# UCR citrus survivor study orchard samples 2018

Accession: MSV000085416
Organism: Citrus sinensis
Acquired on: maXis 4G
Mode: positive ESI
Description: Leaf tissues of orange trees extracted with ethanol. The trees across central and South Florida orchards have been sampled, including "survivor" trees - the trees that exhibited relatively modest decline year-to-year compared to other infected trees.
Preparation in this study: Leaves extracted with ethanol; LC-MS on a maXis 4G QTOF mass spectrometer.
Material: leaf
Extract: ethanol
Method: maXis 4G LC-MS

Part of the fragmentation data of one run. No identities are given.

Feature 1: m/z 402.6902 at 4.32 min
(86.096,189);
(97.064,124);
(130.065,365);
(158.102,121);
(173.074,176);
(177.008,143);
(215.081,140);
(238.760,117);
(246.121,254);
(265.101,121);
(269.177,130);
(285.045,121);
(296.064,134);
(323.651,124);
(342.697,143);
(354.161,156);
(373.264,121);
(377.143,121);
(381.151,143);
(385.197,166);
(397.661,121);
(402.690,1000)

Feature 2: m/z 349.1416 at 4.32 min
(91.053,67);
(117.029,64);
(136.095,65);
(166.999,59);
(195.137,60);
(212.038,60);
(233.188,317);
(234.196,72);
(247.077,60);
(247.850,60);
(274.151,72);
(290.942,69);
(294.130,67);
(300.039,62);
(320.149,64);
(332.055,86);
(341.214,79);
(347.042,110);
(347.095,138);
(347.169,65);
(347.231,84);
(349.145,1000)

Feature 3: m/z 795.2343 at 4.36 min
(97.030,49);
(109.028,33);
(127.039,63);
(161.135,28);
(163.060,38);
(281.079,48);
(301.074,66);
(302.067,36);
(307.099,34);
(313.082,31);
(317.063,36);
(329.067,105);
(330.076,152);
(331.076,28);
(335.048,27);
(343.079,33);
(345.097,1000);
(346.102,163);
(347.100,36);
(411.107,34);
(531.242,30);
(795.237,183)

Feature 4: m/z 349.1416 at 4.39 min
(81.034,47);
(117.101,43);
(129.099,45);
(157.086,55);
(165.081,54);
(182.119,47);
(195.087,43);
(196.106,60);
(223.044,69);
(229.094,43);
(243.103,88);
(248.099,49);
(255.097,50);
(293.210,51);
(308.959,51);
(319.374,51);
(331.069,52);
(331.818,51);
(332.052,56);
(334.135,56);
(347.053,55);
(349.140,1000)

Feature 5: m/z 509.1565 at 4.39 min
(168.080,59);
(169.101,79);
(173.118,60);
(175.036,64);
(207.064,63);
(231.052,77);
(251.068,750);
(252.070,82);
(255.003,114);
(275.165,132);
(281.080,1000);
(282.082,261);
(299.091,226);
(345.094,88);
(346.097,60);
(412.186,61);
(424.238,60);
(480.263,64);
(498.144,55);
(499.752,60);
(507.221,202);
(507.318,79)

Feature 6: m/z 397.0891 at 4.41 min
(83.078,33);
(141.059,55);
(147.043,34);
(165.091,116);
(177.056,40);
(178.054,33);
(205.123,35);
(219.018,57);
(231.058,39);
(292.900,34);
(293.101,46);
(298.217,33);
(301.159,33);
(314.127,34);
(331.187,46);
(345.099,48);
(347.139,53);
(349.062,47);
(382.070,93);
(388.072,35);
(395.197,33);
(397.090,1000)

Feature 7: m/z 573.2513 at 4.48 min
(105.018,32);
(125.057,39);
(135.119,27);
(145.046,27);
(159.099,31);
(175.039,35);
(182.051,31);
(243.177,31);
(259.102,65);
(305.222,33);
(345.240,167);
(346.247,28);
(349.137,79);
(371.678,75);
(396.206,30);
(508.233,29);
(570.223,61);
(570.295,48);
(571.121,33);
(571.213,33);
(571.252,46);
(573.252,1000)

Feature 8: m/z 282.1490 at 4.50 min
(93.071,23);
(95.086,11);
(103.053,47);
(121.066,390);
(122.065,28);
(126.108,10);
(131.049,488);
(132.055,47);
(149.129,11);
(152.108,90);
(153.112,21);
(162.091,62);
(189.054,11);
(193.083,14);
(211.100,14);
(217.062,16);
(217.969,11);
(229.088,12);
(245.229,11);
(252.050,13);
(282.151,1000)

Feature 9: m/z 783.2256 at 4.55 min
(365.063,85);
(366.066,21);
(381.058,323);
(382.060,58);
(383.067,24);
(395.111,982);
(396.082,132);
(396.114,212);
(397.095,33);
(411.105,1000);
(412.110,223);
(413.113,41);
(779.380,55);
(780.386,57);
(781.409,21)

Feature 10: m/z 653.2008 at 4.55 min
(365.065,118);
(395.110,1000);
(396.114,213);
(397.116,34);
(411.101,70);
(413.117,20)

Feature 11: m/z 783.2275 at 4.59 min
(147.043,62);
(151.038,53);
(177.087,42);
(243.106,39);
(365.065,51);
(381.059,252);
(382.059,38);
(387.153,43);
(395.112,497);
(395.240,54);
(396.109,130);
(397.093,40);
(411.107,1000);
(412.111,260);
(491.245,40);
(513.321,41);
(717.395,54);
(779.384,109);
(780.384,133);
(781.267,40);
(781.396,80);
(781.437,48)

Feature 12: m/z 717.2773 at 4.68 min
(121.029,324);
(163.037,139);
(207.028,193);
(207.063,161);
(273.073,160);
(287.131,263);
(299.128,242);
(311.130,286);
(329.140,827);
(353.135,388);
(383.153,227);
(395.149,208);
(397.091,161);
(413.160,330);
(431.173,998);
(432.174,300);
(447.177,188);
(449.175,350);
(465.192,419);
(567.223,1000);
(568.229,350);
(585.240,281)

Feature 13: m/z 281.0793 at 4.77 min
(95.085,60);
(125.983,70);
(137.060,52);
(201.034,30);
(203.179,60);
(204.090,58);
(206.014,80);
(213.041,58);
(238.161,68);
(243.066,76);
(245.988,72);
(246.087,22);
(247.049,94);
(250.860,60);
(265.058,88);
(272.075,50);
(281.081,1000)

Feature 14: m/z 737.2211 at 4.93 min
(335.051,46);
(345.096,23);
(350.069,24);
(365.099,922);
(366.104,226);
(380.079,21);
(395.111,1000);
(396.115,266);
(397.116,64);
(397.238,24);
(411.108,30);
(473.350,21)

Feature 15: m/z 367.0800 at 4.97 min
(80.023,109);
(114.973,84);
(131.002,257);
(149.137,107);
(158.996,179);
(259.204,113);
(275.203,107);
(279.035,101);
(284.123,90);
(293.057,156);
(297.131,76);
(319.197,78);
(324.133,195);
(335.059,97);
(349.238,127);
(357.161,292);
(358.111,96);
(365.109,170);
(365.156,78);
(365.190,142);
(365.213,138);
(367.083,1000)

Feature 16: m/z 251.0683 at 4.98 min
(81.073,81);
(82.026,81);
(86.068,90);
(97.989,58);
(135.116,90);
(145.018,65);
(155.109,65);
(163.073,83);
(172.012,52);
(175.116,67);
(191.072,70);
(193.129,49);
(203.023,110);
(205.122,74);
(207.123,58);
(215.147,70);
(215.170,56);
(223.038,123);
(228.043,96);
(232.149,54);
(240.067,94);
(251.069,1000)

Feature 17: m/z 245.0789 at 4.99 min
(91.056,33);
(92.040,28);
(95.048,31);
(119.050,31);
(131.049,187);
(132.055,32);
(145.066,32);
(153.124,34);
(155.085,36);
(162.064,35);
(168.057,34);
(175.040,49);
(177.061,32);
(189.056,515);
(190.061,192);
(201.054,31);
(205.966,36);
(219.084,34);
(223.059,50);
(229.084,75);
(243.101,36);
(245.081,1000)

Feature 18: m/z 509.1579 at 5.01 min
(176.094,65);
(201.126,59);
(203.060,78);
(215.141,62);
(233.160,111);
(247.107,51);
(251.069,607);
(252.070,98);
(253.142,52);
(269.093,83);
(279.130,79);
(281.079,1000);
(295.017,61);
(299.088,83);
(300.106,81);
(314.215,49);
(330.111,69);
(383.185,52);
(401.128,53);
(506.332,106);
(507.199,75);
(507.329,64)

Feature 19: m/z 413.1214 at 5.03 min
(81.072,90);
(96.044,100);
(128.056,90);
(144.079,86);
(149.131,90);
(189.085,71);
(199.094,75);
(199.117,69);
(204.031,75);
(210.063,79);
(212.113,94);
(245.078,171);
(259.097,75);
(276.272,69);
(296.771,86);
(323.102,75);
(349.085,67);
(359.945,69);
(375.101,102);
(402.674,102);
(411.198,71);
(413.124,1000)

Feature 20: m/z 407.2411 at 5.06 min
(165.019,45);
(175.118,25);
(179.034,28);
(183.028,90);
(191.074,60);
(193.017,30);
(208.037,26);
(211.023,295);
(212.025,44);
(226.046,221);
(227.050,40);
(241.072,1000);
(242.076,133);
(303.090,22);
(345.101,36);
(347.083,34);
(367.081,49);
(375.083,38);
(389.118,24);
(390.111,31);
(405.156,492);
(407.240,598)

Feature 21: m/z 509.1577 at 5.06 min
(229.086,48);
(251.070,450);
(251.125,60);
(252.070,113);
(253.178,40);
(265.086,38);
(269.080,299);
(281.078,1000);
(282.081,183);
(283.080,43);
(283.177,52);
(296.039,41);
(299.090,176);
(300.065,41);
(328.665,40);
(403.133,41);
(428.137,38);
(437.075,40);
(441.484,40);
(506.330,39);
(507.294,42);
(507.326,54)

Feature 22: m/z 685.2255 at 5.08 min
(85.032,22);
(119.088,28);
(133.102,25);
(233.004,61);
(241.070,29);
(263.053,282);
(277.174,31);
(289.192,25);
(330.072,27);
(345.093,38);
(395.069,37);
(396.116,24);
(410.098,53);
(411.093,22);
(412.143,21);
(425.122,764);
(426.131,124);
(427.138,1000);
(428.141,272);
(429.129,30);
(445.152,41);
(604.269,26)

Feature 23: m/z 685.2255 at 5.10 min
(263.054,59);
(395.074,98);
(396.075,32);
(410.099,103);
(411.106,21);
(425.122,1000);
(426.122,220);
(427.136,390);
(428.139,122);
(445.152,35)

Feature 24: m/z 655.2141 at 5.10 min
(366.156,22);
(395.077,72);
(397.088,41);
(410.099,67);
(425.122,1000);
(426.126,283);
(427.134,308);
(428.138,54)

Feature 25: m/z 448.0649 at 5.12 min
(136.021,57);
(165.979,110);
(194.009,1000);
(195.013,125);
(196.008,88);
(234.085,22);
(254.047,22);
(281.077,347);
(282.078,29);
(448.065,126)

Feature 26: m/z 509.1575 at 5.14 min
(107.050,29);
(145.100,33);
(156.078,29);
(165.094,27);
(173.898,26);
(251.068,567);
(252.070,63);
(259.097,43);
(269.084,44);
(269.139,36);
(281.080,1000);
(281.144,32);
(282.084,169);
(282.701,28);
(283.082,32);
(299.090,157);
(317.088,29);
(319.058,27);
(340.127,29);
(345.185,59);
(359.706,44);
(406.124,31)

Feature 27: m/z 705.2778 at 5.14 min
(259.104,139);
(484.158,128);
(497.184,193);
(511.154,125);
(512.167,137);
(513.189,149);
(523.193,149);
(525.177,197);
(530.210,220);
(539.198,182);
(559.210,138);
(569.195,138);
(613.234,132);
(614.243,148);
(631.240,139);
(633.239,142);
(641.227,239);
(659.237,251);
(660.242,239);
(677.246,273);
(678.253,146);
(705.271,1000)

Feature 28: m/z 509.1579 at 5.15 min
(130.049,56);
(143.144,54);
(173.014,61);
(188.055,60);
(191.110,52);
(231.191,54);
(251.040,70);
(251.069,721);
(252.070,124);
(258.064,54);
(261.102,82);
(269.084,141);
(277.187,90);
(281.081,1000);
(282.083,149);
(299.088,377);
(300.095,97);
(321.056,60);
(342.000,65);
(375.191,60);
(461.199,61);
(473.171,60)

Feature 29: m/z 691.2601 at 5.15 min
(458.196,110);
(483.138,81);
(484.146,118);
(497.179,150);
(498.152,106);
(500.153,108);
(512.170,97);
(513.178,477);
(514.177,156);
(523.182,131);
(525.173,96);
(525.201,81);
(526.184,87);
(551.195,100);
(572.187,148);
(617.223,240);
(618.231,110);
(645.222,313);
(646.217,194);
(663.230,84);
(689.265,93);
(691.261,1000)

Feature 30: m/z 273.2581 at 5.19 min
(81.070,342);
(83.087,141);
(93.070,145);
(95.085,200);
(105.069,143);
(107.087,163);
(109.101,298);
(119.085,189);
(121.102,163);
(123.117,296);
(133.101,151);
(135.117,207);
(137.133,251);
(147.116,128);
(149.132,202);
(161.130,137);
(175.149,178);
(177.163,145);
(189.163,190);
(203.179,156);
(217.196,224);
(273.260,1000)

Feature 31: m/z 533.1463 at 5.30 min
(162.015,43);
(185.017,59);
(259.098,74);
(266.012,81);
(275.023,52);
(285.079,54);
(313.070,95);
(318.044,75);
(327.083,96);
(332.042,180);
(341.050,317);
(343.114,41);
(347.069,152);
(349.066,179);
(350.056,85);
(356.073,281);
(357.073,58);
(365.101,114);
(371.101,93);
(516.239,48);
(531.264,41);
(533.147,1000)

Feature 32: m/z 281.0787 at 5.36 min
(88.956,66);
(105.068,54);
(143.108,54);
(145.051,56);
(153.050,61);
(154.972,47);
(156.184,61);
(167.035,56);
(173.014,45);
(189.060,59);
(230.093,65);
(233.038,87);
(234.043,65);
(236.204,51);
(239.101,56);
(239.979,56);
(240.063,56);
(244.026,61);
(255.095,56);
(262.061,68);
(269.051,47);
(281.082,1000)

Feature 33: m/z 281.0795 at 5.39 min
(111.126,90);
(113.987,58);
(152.067,104);
(167.142,80);
(169.085,92);
(170.127,77);
(175.029,63);
(177.125,34);
(181.015,85);
(190.164,56);
(197.190,46);
(207.069,41);
(214.045,94);
(218.063,75);
(233.944,104);
(252.058,58);
(256.059,65);
(265.154,82);
(270.075,48);
(277.075,80);
(279.154,77);
(281.077,1000)

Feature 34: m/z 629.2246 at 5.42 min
(167.108,105);
(212.132,112);
(243.003,105);
(253.134,148);
(293.047,105);
(334.125,130);
(345.064,125);
(367.120,139);
(368.122,235);
(386.116,118);
(389.112,114);
(397.104,150);
(399.151,118);
(403.182,134);
(497.186,250);
(498.200,118);
(515.197,118);
(556.194,526);
(568.347,118);
(613.247,123);
(627.350,1000);
(629.228,326)

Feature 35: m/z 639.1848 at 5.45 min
(381.060,37);
(381.091,41);
(396.083,53);
(411.106,1000);
(412.106,177);
(413.111,101);
(470.181,22);
(637.232,22)

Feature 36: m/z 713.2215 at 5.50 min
(229.086,20);
(425.083,241);
(426.090,65);
(440.109,99);
(455.132,1000);
(456.137,310);
(457.134,64);
(711.274,22);
(711.299,26)

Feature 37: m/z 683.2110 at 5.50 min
(95.086,24);
(226.108,21);
(378.085,22);
(397.107,33);
(410.066,27);
(425.084,279);
(426.085,32);
(427.087,30);
(431.181,31);
(440.057,22);
(440.107,148);
(441.109,24);
(455.132,1000);
(456.132,242);
(457.138,55);
(473.061,21);
(473.146,51);
(482.153,32);
(483.168,40);
(497.180,64);
(571.220,22)

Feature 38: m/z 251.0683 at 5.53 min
(95.088,119);
(99.041,100);
(109.062,112);
(109.097,154);
(126.054,127);
(140.984,119);
(157.012,192);
(158.806,100);
(160.041,119);
(167.041,127);
(176.045,127);
(188.998,158);
(195.070,108);
(209.942,154);
(218.999,161);
(226.032,154);
(227.953,119);
(230.087,169);
(233.026,212);
(237.097,212);
(249.116,123);
(251.066,1000)

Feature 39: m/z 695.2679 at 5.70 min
(318.151,27);
(321.203,53);
(323.081,26);
(323.148,1000);
(324.153,221);
(365.062,160);
(366.061,39);
(380.088,67);
(395.110,682);
(396.114,231);
(397.118,26);
(437.195,36);
(441.119,100);
(692.289,22)

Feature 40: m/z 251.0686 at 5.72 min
(121.104,114);
(123.081,88);
(125.984,83);
(126.131,114);
(132.997,93);
(166.922,111);
(182.013,96);
(183.037,62);
(188.021,70);
(204.134,83);
(218.027,83);
(219.035,41);
(223.026,72);
(226.892,67);
(227.035,98);
(229.102,28);
(233.164,98);
(251.068,1000)

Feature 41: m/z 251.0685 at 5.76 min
(95.084,88);
(120.045,68);
(121.101,95);
(129.077,123);
(131.004,83);
(144.011,118);
(163.147,68);
(173.864,48);
(173.994,88);
(182.045,158);
(196.093,38);
(203.032,83);
(223.015,93);
(237.117,80);
(249.088,60);
(251.069,1000)

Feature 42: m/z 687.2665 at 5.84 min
(439.194,74);
(482.153,54);
(497.189,62);
(509.178,119);
(510.186,175);
(511.184,68);
(523.199,148);
(524.206,227);
(525.203,94);
(526.202,70);
(537.172,65);
(569.197,167);
(570.203,165);
(571.202,74);
(587.217,169);
(642.234,244);
(643.234,98);
(644.233,75);
(660.247,122);
(661.246,78);
(669.254,70);
(687.267,1000)

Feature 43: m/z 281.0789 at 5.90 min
(79.055,183);
(93.065,197);
(105.074,258);
(148.000,249);
(190.815,169);
(191.034,174);
(203.030,188);
(207.012,423);
(208.006,169);
(209.015,193);
(209.969,174);
(220.131,169);
(221.199,178);
(225.023,286);
(234.029,352);
(242.046,188);
(243.035,169);
(245.118,174);
(249.049,324);
(249.975,178);
(253.047,418);
(281.081,1000)

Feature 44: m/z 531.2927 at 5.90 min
(121.063,40);
(122.029,38);
(123.070,57);
(140.067,43);
(165.122,44);
(226.062,40);
(229.084,47);
(255.137,38);
(259.101,103);
(348.972,47);
(358.068,40);
(367.246,133);
(368.250,39);
(445.435,40);
(449.037,42);
(479.096,55);
(497.094,62);
(507.083,70);
(508.087,43);
(529.224,42);
(529.274,54);
(531.292,1000)

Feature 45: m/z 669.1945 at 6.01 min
(281.095,21);
(283.192,30);
(381.087,24);
(396.091,23);
(411.106,1000);
(412.038,23);
(412.109,185);
(415.213,22);
(437.194,424);
(438.197,310);
(439.197,58);
(441.118,56);
(442.124,31);
(601.240,25);
(602.229,21)

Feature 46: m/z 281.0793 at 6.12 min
(91.053,81);
(95.085,130);
(153.100,73);
(157.138,62);
(176.088,60);
(176.969,43);
(216.034,68);
(228.967,29);
(230.091,72);
(235.129,70);
(239.098,48);
(249.095,52);
(252.045,58);
(263.057,27);
(275.924,35);
(277.106,39);
(279.229,64);
(281.082,1000)

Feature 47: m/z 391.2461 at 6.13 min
(163.075,29);
(169.013,25);
(197.009,38);
(313.073,21);
(328.094,22);
(331.080,97);
(341.065,95);
(342.069,39);
(349.139,24);
(356.090,43);
(359.078,278);
(360.081,47);
(373.090,21);
(374.100,49);
(389.125,921);
(391.247,1000)

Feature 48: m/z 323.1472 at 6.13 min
(123.041,16);
(165.069,14);
(182.074,21);
(196.927,13);
(197.055,15);
(209.082,19);
(211.066,16);
(227.062,36);
(228.068,13);
(239.074,27);
(241.052,19);
(242.085,28);
(255.051,155);
(270.077,637);
(271.089,21);
(279.241,15);
(281.080,211);
(282.083,20);
(299.094,52);
(321.150,17);
(321.210,24);
(323.149,1000)

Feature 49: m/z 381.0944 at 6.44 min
(102.980,120);
(124.037,106);
(153.053,126);
(163.077,126);
(199.130,123);
(203.150,100);
(221.066,117);
(241.119,103);
(245.073,155);
(246.004,176);
(257.079,161);
(258.083,123);
(290.094,111);
(304.183,114);
(313.144,909);
(314.149,123);
(334.041,114);
(349.249,117);
(356.014,103);
(358.173,106);
(379.299,109);
(381.098,1000)

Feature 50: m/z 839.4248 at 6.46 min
(165.054,80);
(226.949,34);
(241.080,48);
(259.080,35);
(292.144,35);
(335.092,44);
(341.017,35);
(347.094,52);
(359.164,34);
(379.396,35);
(423.201,121);
(425.170,42);
(437.193,73);
(475.669,36);
(515.324,148);
(517.363,36);
(577.227,35);
(657.433,37);
(677.378,112);
(725.697,42);
(808.000,37);
(839.429,1000)

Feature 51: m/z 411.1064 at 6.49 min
(107.087,63);
(109.100,70);
(149.134,78);
(177.018,66);
(184.181,95);
(185.130,66);
(200.118,76);
(202.100,91);
(252.076,68);
(269.003,70);
(303.085,80);
(315.109,120);
(347.023,87);
(368.065,78);
(373.094,66);
(378.123,80);
(381.045,167);
(382.441,80);
(409.095,68);
(409.243,99);
(409.378,65);
(411.109,1000)

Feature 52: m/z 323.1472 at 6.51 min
(85.029,21);
(97.103,19);
(211.078,33);
(212.879,19);
(225.093,19);
(226.036,22);
(238.086,19);
(241.050,43);
(251.202,22);
(255.062,30);
(261.122,20);
(281.081,235);
(282.078,49);
(283.085,22);
(285.113,24);
(294.080,54);
(297.112,25);
(299.064,21);
(299.092,49);
(309.096,20);
(321.203,261);
(323.147,1000)

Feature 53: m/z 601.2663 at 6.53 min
(109.103,160);
(168.084,153);
(193.026,149);
(251.084,168);
(259.101,233);
(281.078,252);
(283.132,202);
(314.194,198);
(337.068,149);
(338.281,237);
(339.250,164);
(345.238,553);
(353.156,160);
(371.078,149);
(375.256,844);
(376.256,267);
(443.083,187);
(443.237,149);
(543.315,153);
(583.250,412);
(598.389,195);
(601.270,1000)

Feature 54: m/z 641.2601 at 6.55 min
(211.102,119);
(286.986,121);
(337.276,134);
(381.095,606);
(382.099,171);
(397.099,198);
(411.104,723);
(412.104,208);
(478.219,186);
(545.219,168);
(551.213,248);
(563.227,233);
(591.222,220);
(592.225,307);
(596.210,146);
(605.246,121);
(606.251,119);
(623.259,648);
(624.241,450);
(638.424,129);
(639.242,906);
(641.263,1000)

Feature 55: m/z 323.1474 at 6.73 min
(119.089,37);
(186.072,34);
(186.985,33);
(205.056,33);
(239.068,51);
(241.051,78);
(255.065,47);
(266.081,37);
(268.055,34);
(280.098,30);
(281.078,372);
(282.084,66);
(288.884,38);
(290.080,84);
(293.193,31);
(294.077,122);
(295.081,38);
(299.091,53);
(316.893,31);
(321.200,34);
(321.243,34);
(323.147,1000)

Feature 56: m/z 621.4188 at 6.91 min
(104.075,11);
(228.911,11);
(229.084,10);
(275.206,12);
(290.019,9);
(305.194,14);
(319.194,14);
(331.954,11);
(351.962,12);
(363.213,29);
(397.201,11);
(463.173,10);
(505.236,9);
(527.392,10);
(540.013,11);
(540.237,11);
(591.223,18);
(618.261,21);
(618.333,12);
(618.366,11);
(619.249,25);
(621.420,1000)

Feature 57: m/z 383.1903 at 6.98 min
(87.077,46);
(116.070,37);
(130.098,159);
(158.089,42);
(175.120,334);
(176.118,37);
(203.022,27);
(236.048,29);
(236.109,37);
(245.118,45);
(275.154,29);
(313.145,86);
(331.681,29);
(339.251,27);
(361.192,113);
(361.699,30);
(362.064,90);
(371.108,46);
(379.208,38);
(381.179,41);
(381.343,27);
(383.187,1000)

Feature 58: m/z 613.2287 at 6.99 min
(89.059,271);
(95.084,202);
(133.083,315);
(167.109,190);
(292.985,146);
(301.212,170);
(310.119,152);
(380.196,149);
(425.198,188);
(470.237,158);
(499.234,173);
(527.226,158);
(538.206,289);
(539.238,256);
(540.233,170);
(571.224,405);
(571.300,185);
(572.219,167);
(599.241,223);
(599.421,238);
(600.432,196);
(613.228,1000)

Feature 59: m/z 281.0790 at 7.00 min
(84.958,71);
(111.085,76);
(123.080,89);
(124.021,89);
(141.125,69);
(148.033,104);
(159.012,71);
(191.044,84);
(191.178,36);
(200.918,66);
(213.033,81);
(223.077,76);
(230.092,94);
(235.136,66);
(250.052,125);
(269.140,84);
(281.081,1000)

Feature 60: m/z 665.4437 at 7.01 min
(98.059,20);
(99.084,25);
(213.050,19);
(235.134,19);
(243.065,21);
(243.117,28);
(275.163,20);
(283.167,20);
(307.159,22);
(307.375,31);
(360.178,20);
(405.143,24);
(411.107,105);
(438.142,24);
(507.283,22);
(597.239,23);
(623.342,28);
(628.335,20);
(651.312,27);
(662.495,26);
(663.451,34);
(665.447,1000)
